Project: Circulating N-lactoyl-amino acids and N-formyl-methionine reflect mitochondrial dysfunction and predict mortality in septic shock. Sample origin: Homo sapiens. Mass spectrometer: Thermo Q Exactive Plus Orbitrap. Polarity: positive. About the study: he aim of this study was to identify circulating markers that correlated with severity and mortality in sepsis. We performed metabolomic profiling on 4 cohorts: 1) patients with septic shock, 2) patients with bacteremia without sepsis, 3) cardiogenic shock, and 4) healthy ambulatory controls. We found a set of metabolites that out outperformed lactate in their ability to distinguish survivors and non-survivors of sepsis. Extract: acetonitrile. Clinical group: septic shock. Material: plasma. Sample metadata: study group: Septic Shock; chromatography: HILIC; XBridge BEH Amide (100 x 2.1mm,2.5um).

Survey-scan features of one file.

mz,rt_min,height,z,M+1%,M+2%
740.871,1.50,3.8e5,-,-,-
841.953,1.50,3.5e5,3,140,-
761.797,1.50,3.4e5,-,-,-
705.877,1.50,3.3e5,3,106,-
775.249,1.50,3.3e5,-,-,-
763.214,1.50,3.3e5,3,165,-
783.923,1.50,3.3e5,-,-,-
813.577,1.50,3.2e5,3,76,-
893.321,1.50,3.0e5,-,-,-
779.921,1.50,2.9e5,-,-,-
901.658,1.50,2.8e5,3,98,-
876.681,1.50,2.8e5,-,-,-
799.236,1.50,2.6e5,-,-,-
744.057,1.50,2.5e5,-,-,-
916.335,1.50,2.4e5,3,96,-
885.978,1.50,2.4e5,3,163,-
830.567,1.50,2.4e5,-,-,-
740.287,1.50,2.4e5,-,-,-
156.138,1.50,2.2e5,-,-,-
721.220,1.50,2.1e5,-,-,-
86.095,1.50,2.1e5,-,-,-
799.089,1.50,2.1e5,-,-,-
837.930,1.50,1.8e5,-,-,-
807.240,1.50,1.6e5,-,-,-
736.230,1.50,1.6e5,-,-,-
87.286,1.52,7.6e5,-,-,-
125.000,1.52,5.9e5,-,-,-
82.052,1.52,5.3e5,-,-,-
122.096,1.52,5.1e5,-,-,-
970.719,1.52,3.3e5,-,-,-
669.744,1.52,1.4e5,-,-,-
754.538,1.54,1.0e6,1,42,-
770.566,1.54,7.8e5,1,36,-
764.522,1.54,7.5e5,1,56,-
98.984,1.54,6.5e5,-,-,-
921.331,1.54,5.3e5,3,147,-
740.520,1.54,4.9e5,1,72,-
728.527,1.54,4.6e5,2,110,-
792.555,1.54,4.4e5,-,-,-
189.639,1.54,4.4e5,-,-,-
184.068,1.54,4.1e5,-,-,-
936.676,1.54,4.0e5,-,-,-
86.096,1.54,2.9e5,-,-,-
965.695,1.54,2.8e5,-,-,-
750.237,1.54,2.8e5,-,-,-
86.949,1.54,2.8e5,-,-,-
856.628,1.54,2.7e5,-,-,-
937.012,1.54,2.6e5,-,-,-
828.616,1.54,2.5e5,-,-,-
762.050,1.54,2.4e5,-,-,-
799.601,1.54,2.2e5,-,-,-
871.304,1.54,1.9e5,-,-,-
189.890,1.54,1.9e5,-,-,-
766.070,1.54,1.7e5,-,-,-
658.738,1.54,1.6e5,-,-,-
877.976,1.56,9.5e5,-,-,-
718.574,1.56,9.3e5,1,36,27
81.393,1.56,8.3e5,-,-,-
125.000,1.56,7.1e5,-,-,-
704.523,1.56,6.8e5,-,-,-
84.731,1.56,6.6e5,-,-,-
857.299,1.56,6.4e5,-,-,-
892.985,1.56,6.3e5,-,-,-
891.981,1.56,5.5e5,-,-,-
87.622,1.56,4.9e5,-,-,-
718.023,1.56,4.9e5,-,-,-
135.102,1.56,4.9e5,-,-,-
161.096,1.56,4.6e5,-,-,-
720.552,1.56,4.5e5,1,42,-
742.537,1.56,4.4e5,-,-,-
941.368,1.56,4.4e5,3,125,-
857.636,1.56,4.3e5,-,-,-
724.527,1.56,3.9e5,-,-,-
431.315,1.56,3.9e5,-,-,-
743.543,1.56,3.8e5,-,-,-
951.019,1.56,3.6e5,-,-,-
752.560,1.56,3.3e5,-,-,-
81.505,1.56,3.3e5,-,-,-
772.805,1.56,2.9e5,-,-,-
702.511,1.56,2.6e5,-,-,-
918.718,1.56,2.3e5,-,-,-
798.839,1.56,2.2e5,-,-,-
190.143,1.56,2.2e5,-,-,-
961.743,1.56,2.0e5,2,175,-
983.755,1.56,2.0e5,-,-,-
81.045,1.56,1.8e5,-,-,-
716.523,1.58,7.6e5,1,64,-
718.538,1.58,5.7e5,1,55,-
156.102,1.58,4.1e5,-,-,-
798.566,1.58,3.3e5,-,-,-
87.734,1.58,2.4e5,-,-,-
758.627,1.60,1.0e6,1,60,-
167.086,1.60,9.1e5,-,-,-
123.055,1.60,6.3e5,-,-,-
189.064,1.60,4.5e5,-,-,-
144.040,1.60,4.3e5,-,-,-
827.278,1.60,2.3e5,-,-,-
279.232,1.60,2.1e5,-,-,-
597.067,1.60,2.0e5,-,-,-
896.205,1.60,1.3e5,-,-,-
757.622,1.62,9.3e5,-,-,-
673.528,1.62,9.2e5,1,39,-
809.652,1.62,9.0e5,-,-,-
776.580,1.62,8.2e5,1,54,-
78.173,1.62,8.0e5,-,-,-
816.621,1.62,5.8e5,1,50,-
732.606,1.62,5.7e5,-,-,-
550.197,1.62,5.7e5,-,-,-
842.959,1.62,4.0e5,-,-,-
818.640,1.62,3.7e5,-,-,-
78.285,1.62,3.2e5,-,-,-
887.319,1.62,3.0e5,-,-,-
828.282,1.62,2.9e5,-,-,-
310.155,1.62,2.9e5,-,-,-
904.590,1.62,2.8e5,-,-,-
717.589,1.62,2.8e5,-,-,-
755.607,1.62,2.7e5,-,-,-
799.669,1.62,2.6e5,-,-,-
84.282,1.62,2.6e5,-,-,-
157.084,1.62,2.1e5,-,-,-
765.819,1.62,1.9e5,-,-,-
754.814,1.62,1.5e5,-,-,-
300.134,1.62,1.5e5,-,-,-
913.356,1.62,1.2e5,-,-,-
546.356,1.64,8.2e5,-,-,-
370.295,1.64,5.7e5,-,-,-
285.123,1.64,2.7e5,-,-,-
844.653,1.64,2.5e5,-,-,-
152.128,1.64,2.2e5,-,-,-
755.063,1.64,1.9e5,-,-,-
882.665,1.64,1.3e5,3,140,-
80.049,1.66,7.6e5,-,-,-
510.355,1.66,7.0e5,-,-,-
368.280,1.66,4.4e5,-,-,-
918.218,1.66,2.0e5,-,-,-
975.757,1.66,1.0e5,-,-,-
342.264,1.68,1.0e6,-,-,-
143.078,1.68,1.0e6,-,-,-
526.292,1.68,1.0e6,-,-,-
302.117,1.68,8.0e5,-,-,-
274.118,1.68,5.4e5,-,-,-
344.279,1.68,5.0e5,-,-,-
482.360,1.68,4.2e5,-,-,-
118.065,1.68,3.6e5,-,-,-
133.797,1.68,3.6e5,-,-,-
490.175,1.68,3.5e5,-,-,-
542.323,1.68,3.1e5,-,-,-
393.122,1.68,2.8e5,-,-,-
690.238,1.68,2.6e5,-,-,-
104.107,1.68,2.1e5,-,-,-
480.308,1.70,9.1e5,-,-,-
265.204,1.70,8.7e5,-,-,-
259.190,1.70,7.4e5,-,-,-
321.227,1.70,7.0e5,-,-,-
514.358,1.70,5.5e5,-,-,-
365.253,1.70,4.7e5,-,-,-
468.308,1.70,4.4e5,-,-,-
876.298,1.70,4.4e5,-,-,-
558.384,1.70,4.2e5,-,-,-
144.078,1.70,2.7e5,-,-,-
416.316,1.70,2.6e5,-,-,-
199.001,1.70,2.3e5,-,-,-
340.248,1.70,2.2e5,-,-,-
900.988,1.70,1.2e5,-,-,-
896.769,1.72,5.2e5,1,69,-
454.292,1.72,4.9e5,-,-,-
602.411,1.72,2.8e5,-,-,-
843.626,1.72,1.7e5,-,-,-
179.128,1.76,2.8e5,-,-,-
901.994,1.76,1.4e5,-,-,-
177.127,1.76,7.9e4,-,-,-
72.081,1.77,3.3e5,-,-,-
597.287,1.77,1.5e5,-,-,-
90.091,1.79,1.3e5,-,-,-
765.568,1.79,1.3e5,-,-,-
218.092,1.79,1.1e5,-,-,-
112.076,1.79,1.0e5,-,-,-
158.117,1.79,9.1e4,-,-,-
787.662,1.79,9.0e4,-,-,-
154.086,1.79,8.8e4,-,-,-
105.070,1.79,8.2e4,-,-,-
137.071,1.81,9.7e5,1,8,-
564.231,1.81,5.8e5,-,-,-
696.282,1.81,4.5e5,1,36,-
872.769,1.81,4.4e5,1,71,-
144.102,1.81,3.5e5,-,-,-
875.788,1.81,2.4e5,1,63,-
694.265,1.81,2.2e5,-,-,-
181.072,1.81,1.7e5,-,-,-
205.086,1.81,1.4e5,-,-,-
178.099,1.81,1.4e5,-,-,-
846.754,1.81,1.1e5,-,-,-
870.753,1.81,1.0e5,-,-,-
200.997,1.81,8.7e4,-,-,-
915.663,1.81,8.0e4,-,-,-
898.784,1.83,4.9e5,1,57,-
225.999,1.83,4.3e5,-,-,-
855.215,1.83,3.6e5,1,52,35
86.060,1.83,3.3e5,-,-,-
259.079,1.83,2.1e5,-,-,-
192.159,1.83,1.9e5,-,-,-
189.026,1.83,1.6e5,-,-,-
776.825,1.83,1.6e5,-,-,-
777.077,1.83,1.3e5,-,-,-
383.373,1.83,1.3e5,-,-,-
116.071,1.83,1.2e5,-,-,-
300.142,1.83,1.0e5,-,-,-
853.650,1.83,9.3e4,-,-,-
325.274,1.83,7.7e4,-,-,-
111.055,1.83,6.8e4,-,-,-
568.339,1.85,3.1e5,1,30,-
898.013,1.85,2.7e5,-,-,-
135.117,1.85,1.0e5,-,-,-
116.054,1.85,1.0e5,-,-,-
431.261,1.85,9.5e4,-,-,-
368.279,1.85,9.1e4,-,-,-
522.171,1.85,9.0e4,-,-,-
918.217,1.85,8.7e4,-,-,-
706.207,1.85,6.3e4,-,-,-
858.653,1.85,6.3e4,-,-,-
874.784,1.87,4.0e5,-,-,-
277.201,1.87,3.8e5,-,-,-
876.297,1.87,2.3e5,-,-,-
639.243,1.87,1.6e5,-,-,-
536.242,1.87,1.5e5,-,-,-
798.931,1.87,1.4e5,-,-,-
816.301,1.87,1.2e5,-,-,-
518.222,1.87,1.0e5,-,-,-
848.768,1.87,1.0e5,-,-,-
654.232,1.87,9.0e4,-,-,-
832.108,1.87,8.2e4,-,-,-
129.066,1.89,5.5e5,-,-,-
912.353,1.89,5.0e5,-,-,-
971.055,1.89,4.1e5,1,36,-
927.029,1.89,4.1e5,-,-,-
578.221,1.89,4.0e5,-,-,-
87.055,1.89,3.4e5,-,-,-
303.101,1.89,2.7e5,-,-,-
900.799,1.89,2.7e5,1,54,-
327.201,1.89,2.3e5,-,-,-
897.344,1.89,2.2e5,-,-,-
518.203,1.89,2.0e5,-,-,-
477.310,1.89,2.0e5,-,-,-
787.832,1.89,1.7e5,-,-,-
178.090,1.89,1.7e5,-,-,-
821.352,1.89,8.0e4,-,-,-
956.714,1.91,4.0e5,-,-,-
985.730,1.91,3.4e5,-,-,-
971.724,1.91,3.2e5,-,-,-
140.082,1.91,2.0e5,-,-,-
980.396,1.91,1.6e5,-,-,-
882.668,1.91,1.5e5,-,-,-
916.666,1.91,1.3e5,-,-,-
240.152,1.91,1.2e5,-,-,-
754.563,1.91,1.2e5,-,-,-
371.227,1.91,1.0e5,-,-,-
98.060,1.91,9.1e4,-,-,-
371.163,1.91,8.9e4,-,-,-
119.085,1.91,6.5e4,-,-,-
283.175,1.93,4.9e5,-,-,-
942.039,1.93,3.8e5,-,-,-
814.297,1.93,9.6e4,-,-,-
409.279,1.93,8.1e4,-,-,-
195.123,1.95,1.0e6,1,11,-
256.175,1.95,3.5e5,-,-,-
123.055,1.95,2.2e5,-,-,-
927.363,1.97,4.3e5,-,-,-
175.087,1.97,3.2e5,-,-,-
986.065,1.97,3.1e5,-,-,-
126.066,1.97,3.0e5,-,-,-
883.671,1.97,1.9e5,-,-,-
301.077,1.97,1.7e5,-,-,-
200.103,1.97,1.5e5,-,-,-
809.845,1.97,1.4e5,-,-,-
950.710,1.97,1.3e5,-,-,-
965.722,1.97,1.2e5,3,90,-
906.348,1.97,1.1e5,-,-,-
907.020,1.97,1.1e5,-,-,-
380.251,1.97,1.0e5,-,-,-
393.209,1.97,9.0e4,-,-,-
141.066,1.97,7.8e4,-,-,-
239.149,1.99,9.5e5,-,-,-
301.042,1.99,2.2e5,-,-,-
985.396,1.99,2.2e5,-,-,-
133.086,1.99,1.4e5,-,-,-
283.049,1.99,1.4e5,-,-,-
741.467,1.99,1.2e5,-,-,-
887.998,1.99,8.1e4,-,-,-
821.605,1.99,7.1e4,-,-,-
188.139,2.01,7.9e5,-,-,-
307.137,2.01,5.9e5,-,-,-
677.270,2.01,3.6e5,1,34,-
181.037,2.01,3.2e5,-,-,-
897.678,2.01,2.7e5,-,-,-
868.326,2.01,1.4e5,-,-,-
980.061,2.01,1.2e5,-,-,-
755.314,2.01,1.0e5,-,-,-
799.340,2.01,1.0e5,-,-,-
623.094,2.01,9.5e4,-,-,-
562.207,2.01,8.1e4,-,-,-
98.984,2.01,7.0e4,-,-,-
320.124,2.01,6.6e4,-,-,-
301.053,2.03,5.7e5,-,-,-
160.108,2.03,3.5e5,-,-,-
212.118,2.03,1.9e5,-,-,-
601.113,2.03,1.8e5,-,-,-
285.156,2.03,1.5e5,-,-,-
936.372,2.03,1.4e5,-,-,-
349.183,2.03,1.3e5,-,-,-
443.134,2.03,1.2e5,-,-,-
99.044,2.03,1.2e5,-,-,-
744.307,2.03,8.9e4,-,-,-
392.748,2.03,8.8e4,-,-,-
980.730,2.03,7.4e4,-,-,-
151.096,2.05,6.8e5,-,-,-
143.077,2.05,6.1e5,-,-,-
144.079,2.05,4.6e5,-,-,-
126.091,2.05,4.5e5,-,-,-
682.226,2.05,2.9e5,-,-,-
339.016,2.05,2.3e5,-,-,-
168.123,2.05,2.0e5,-,-,-
402.265,2.05,1.7e5,-,-,-
223.144,2.05,1.6e5,-,-,-
840.205,2.05,1.6e5,-,-,-
986.734,2.05,1.5e5,-,-,-
928.032,2.05,1.3e5,-,-,-
965.051,2.05,1.0e5,-,-,-
810.346,2.05,9.1e4,-,-,-
299.183,2.05,8.7e4,-,-,-
935.364,2.05,8.3e4,3,166,-
245.194,2.05,8.2e4,-,-,-
75.263,2.05,6.3e4,-,-,-
143.084,2.07,1.0e6,1,13,9
476.306,2.07,7.8e5,-,-,-
564.359,2.07,4.7e5,-,-,-
143.088,2.07,3.8e5,-,-,-
115.087,2.07,2.1e5,-,-,-
660.244,2.07,2.0e5,-,-,-
125.107,2.07,1.9e5,-,-,-
798.838,2.07,1.6e5,-,-,-
658.286,2.07,1.6e5,-,-,-
335.171,2.07,1.5e5,-,-,-
243.182,2.07,1.4e5,-,-,-
89.060,2.07,1.3e5,-,-,-
951.048,2.07,1.2e5,-,-,-
286.121,2.07,1.2e5,-,-,-
821.102,2.07,1.2e5,-,-,-
950.375,2.07,1.1e5,-,-,-
343.209,2.07,1.0e5,-,-,-
113.071,2.07,9.4e4,-,-,-
515.362,2.07,9.1e4,-,-,-
831.857,2.07,9.1e4,-,-,-
160.038,2.07,8.5e4,-,-,-
768.588,2.07,7.9e4,-,-,-
608.384,2.09,4.1e5,1,36,-
294.227,2.09,2.0e5,-,-,-
304.059,2.09,1.8e5,-,-,-
168.065,2.09,1.4e5,-,-,-
207.110,2.09,1.4e5,-,-,-
346.118,2.09,1.1e5,-,-,-
916.336,2.09,1.1e5,-,-,-
921.696,2.09,9.7e4,-,-,-
101.071,2.09,9.2e4,-,-,-
97.040,2.09,7.3e4,-,-,-
357.235,2.11,6.4e5,2,34,-
244.191,2.11,4.4e5,-,-,-
956.045,2.11,3.3e5,-,-,-
163.086,2.11,2.2e5,-,-,-
533.842,2.11,1.9e5,-,-,-
828.515,2.11,1.8e5,1,44,-
122.060,2.11,1.5e5,-,-,-
921.360,2.11,1.4e5,-,-,-
322.230,2.11,1.2e5,-,-,-
788.333,2.11,1.1e5,-,-,-
493.149,2.11,8.2e4,-,-,-
156.077,2.11,7.9e4,-,-,-
710.259,2.13,6.6e5,1,38,-
696.437,2.13,3.7e5,-,-,-
335.222,2.13,2.0e5,2,43,-
883.337,2.13,1.8e5,-,-,-
828.973,2.13,1.1e5,3,104,-
785.492,2.13,1.1e5,-,-,-
768.338,2.13,9.4e4,-,-,-
94.065,2.13,9.3e4,-,-,-
518.118,2.13,9.1e4,-,-,-
951.383,2.13,8.1e4,-,-,-
891.673,2.13,7.4e4,-,-,-
122.096,2.13,6.4e4,-,-,-
535.164,2.15,4.7e5,-,-,-
226.180,2.15,4.7e5,-,-,-
652.411,2.15,4.3e5,1,31,-
489.816,2.15,3.7e5,-,-,-
971.390,2.15,3.7e5,1,18,-
912.688,2.15,3.1e5,-,-,-
171.076,2.15,1.8e5,-,-,-
565.363,2.15,1.3e5,-,-,-
867.993,2.15,1.2e5,-,-,-
90.912,2.15,1.2e5,-,-,-
490.317,2.15,1.1e5,-,-,-
518.222,2.15,1.0e5,-,-,-
